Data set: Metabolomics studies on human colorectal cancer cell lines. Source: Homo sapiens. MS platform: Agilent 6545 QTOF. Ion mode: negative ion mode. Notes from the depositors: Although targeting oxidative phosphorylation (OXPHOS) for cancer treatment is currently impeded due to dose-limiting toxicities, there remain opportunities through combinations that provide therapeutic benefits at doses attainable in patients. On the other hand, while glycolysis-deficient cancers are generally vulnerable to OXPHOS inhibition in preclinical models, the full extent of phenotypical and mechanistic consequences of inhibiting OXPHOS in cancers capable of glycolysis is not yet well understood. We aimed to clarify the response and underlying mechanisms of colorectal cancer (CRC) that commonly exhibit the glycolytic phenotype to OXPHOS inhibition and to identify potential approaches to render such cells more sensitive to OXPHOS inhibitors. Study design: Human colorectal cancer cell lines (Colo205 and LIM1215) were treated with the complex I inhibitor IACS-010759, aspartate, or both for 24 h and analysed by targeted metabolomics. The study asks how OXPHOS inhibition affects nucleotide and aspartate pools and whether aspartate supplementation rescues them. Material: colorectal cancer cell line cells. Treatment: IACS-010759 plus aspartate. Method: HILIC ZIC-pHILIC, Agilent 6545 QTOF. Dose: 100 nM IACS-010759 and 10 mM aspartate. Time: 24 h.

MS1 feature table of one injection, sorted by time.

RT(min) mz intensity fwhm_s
13.19 192.049 7.9e3 32
13.19 365.998 5.4e3 27
13.19 231.087 3.2e3 22
13.19 115.934 2.8e3 82
13.19 603.986 2.2e3 5
13.20 201.077 2.9e3 20
13.22 366.020 3.0e3 19
13.24 232.082 2.6e3 26
13.25 170.997 6.0e3 129
13.25 252.014 4.2e3 71
13.25 171.012 3.5e3 87
13.25 435.104 3.5e3 6
13.25 283.078 3.0e3 23
13.25 581.957 2.0e3 64
13.26 122.982 2.3e3 29
13.28 330.983 4.9e3 26
13.30 411.088 2.2e3 67
13.31 417.095 9.6e3 9
13.31 193.051 2.1e3 9
13.32 258.940 2.8e3 75
13.36 219.098 2.6e3 22
13.36 339.199 2.5e3 97
13.36 139.999 2.1e3 16
13.37 444.997 3.1e3 5
13.37 311.188 2.6e3 51
13.37 416.111 2.4e3 21
13.39 297.152 2.6e3 55
13.39 228.931 2.6e3 65
13.39 247.451 2.4e3 14
13.41 100.934 2.8e3 57
13.42 120.053 4.5e3 7
13.43 326.031 3.1e3 42
13.45 132.938 2.8e3 132
13.46 208.934 2.1e3 59
13.48 135.045 4.6e3 23
13.48 135.059 2.4e3 25
13.49 179.051 7.5e3 23
13.49 352.097 6.6e3 7
13.52 143.049 2.8e3 33
13.52 494.994 2.3e3 13
13.52 353.100 2.0e3 40
13.53 206.066 2.0e3 19
13.54 325.204 2.5e3 73
13.55 435.104 3.1e3 5
13.55 96.989 2.3e3 9
13.57 166.070 3.8e3 163
13.61 99.045 4.0e3 39
13.61 310.901 2.2e3 41
13.63 166.054 7.9e3 216
13.63 143.035 5.8e3 33
13.63 326.029 2.6e3 6
13.67 244.905 2.3e3 54
13.67 174.971 2.2e3 30
13.68 173.080 2.8e3 9
13.68 247.458 2.3e3 11
13.69 373.082 3.0e3 23
13.69 191.017 2.0e3 102
13.70 146.082 2.4e3 21
13.71 122.968 4.7e3 96
13.71 96.979 4.2e3 51
13.72 132.923 4.7e3 78
13.72 120.053 4.2e3 13
13.73 313.930 7.8e3 62
13.73 173.082 2.7e3 19
13.73 188.956 2.1e3 90
13.75 444.996 3.4e3 9
13.77 143.050 2.2e3 3
13.78 292.890 3.1e3 37
13.79 494.995 2.8e3 5
13.79 603.987 2.5e3 4
13.79 122.982 2.4e3 15
13.79 156.947 2.2e3 32
13.80 418.098 2.8e3 24
13.81 174.956 4.5e3 41
13.81 469.944 3.0e3 200
13.81 331.000 2.5e3 5
13.82 326.030 2.8e3 41
13.82 292.893 2.5e3 12
13.85 235.953 6.2e3 97
13.85 120.053 4.4e3 9
13.85 188.939 3.9e3 86
13.86 115.920 5.3e3 116
13.88 174.955 3.3e3 5
13.89 96.990 2.2e3 5
13.90 138.942 2.3e3 64
13.90 311.191 2.0e3 5
13.92 159.066 7.6e3 27
13.92 159.082 3.3e3 30
13.92 235.972 3.0e3 100
13.92 416.111 2.4e3 21
13.93 204.913 2.8e3 51
13.94 156.065 2.8e3 17
13.95 331.000 2.5e3 7
13.98 255.152 2.2e3 16
13.99 255.132 3.8e3 16
14.01 149.045 7.3e3 20
14.01 149.060 3.5e3 21
14.02 105.019 2.4e3 22
14.03 277.092 2.4e3 24
14.03 146.966 2.1e3 58
14.05 444.996 3.4e3 7
14.06 290.037 3.0e3 21
14.07 417.095 1.0e4 7
14.07 352.097 5.1e3 7
14.07 120.053 4.6e3 23
14.11 122.983 2.3e3 53
14.13 253.116 2.7e3 11
14.13 293.179 2.7e3 5
14.14 250.977 2.0e3 13
14.17 418.098 2.7e3 3
14.20 177.040 4.9e3 25
14.20 212.041 3.7e3 22
14.20 177.056 2.2e3 24
14.21 693.970 2.0e3 124
14.22 222.044 4.3e3 21
14.24 417.095 9.8e3 11
14.24 694.956 2.0e3 22
14.25 212.023 7.2e3 20
14.25 111.001 2.8e3 67
14.25 544.992 2.3e3 5
14.26 167.087 2.3e3 20
14.28 167.071 3.8e3 22
14.28 211.061 3.4e3 22
14.29 194.989 2.6e3 68
14.30 231.004 4.0e3 167
14.30 175.062 2.9e3 6
14.31 251.120 5.8e3 24
14.31 174.957 3.3e3 37
14.31 331.000 2.8e3 19
14.31 189.033 2.8e3 18
14.31 288.044 2.0e3 8
14.32 344.999 3.3e3 50
14.32 154.050 2.9e3 16
14.32 211.079 2.0e3 11
14.33 394.997 4.0e3 60
14.33 154.037 3.3e3 11
14.33 329.116 2.0e3 45
14.34 161.055 2.4e3 16
14.34 173.045 2.0e3 27
14.35 116.929 2.8e3 33
14.35 175.066 2.7e3 4
14.35 189.036 2.4e3 20
14.35 380.998 2.1e3 48
14.37 206.085 2.0e3 20
14.38 267.050 2.4e3 22
14.40 162.041 3.8e3 18
14.40 281.003 3.3e3 80
14.40 199.033 2.1e3 26
14.41 352.098 3.8e3 9
14.41 288.020 3.6e3 20
14.43 154.047 3.3e3 13
14.43 173.081 2.1e3 27
14.43 154.062 2.0e3 7
14.44 444.996 3.3e3 4
14.44 202.073 2.2e3 7
14.44 175.071 2.1e3 10
14.47 239.158 3.7e3 138
14.48 394.997 4.2e3 5
14.48 416.111 2.1e3 11
14.50 418.098 2.6e3 17
14.50 603.987 2.2e3 7
14.51 120.053 3.8e3 7
14.52 223.188 2.2e3 52
14.52 162.057 2.1e3 22
14.55 117.019 3.3e3 25
14.55 112.020 2.9e3 24
14.57 136.047 7.4e3 23
14.57 288.054 6.0e3 24
14.58 331.001 2.5e3 11
14.58 117.033 2.4e3 16
14.59 75.020 2.9e3 22
14.59 694.956 2.0e3 100
14.60 378.096 4.9e3 18
14.60 279.053 2.4e3 18
14.60 130.023 2.3e3 24
14.61 137.049 2.7e3 22
14.63 333.994 2.5e3 22
14.64 288.075 3.6e3 18
14.64 290.087 3.4e3 26
14.66 75.009 5.6e3 21
14.66 137.034 4.3e3 22
14.66 309.015 3.9e3 20
14.66 242.041 3.2e3 30
14.66 444.996 3.1e3 6
14.66 240.006 2.5e3 26
14.67 238.025 2.8e3 22
14.67 308.012 2.5e3 27
14.68 308.994 6.8e3 20
14.68 315.983 2.4e3 18
14.68 386.970 2.4e3 18
14.69 239.021 1.0e4 24
14.70 85.041 7.7e3 29
14.70 243.062 2.7e3 26
14.72 316.980 8.3e3 22
14.72 238.007 6.1e3 21
14.73 352.097 4.5e3 18
14.73 303.057 2.8e3 14
14.73 435.105 2.3e3 10
14.73 151.061 2.1e3 26
14.73 331.000 2.0e3 5
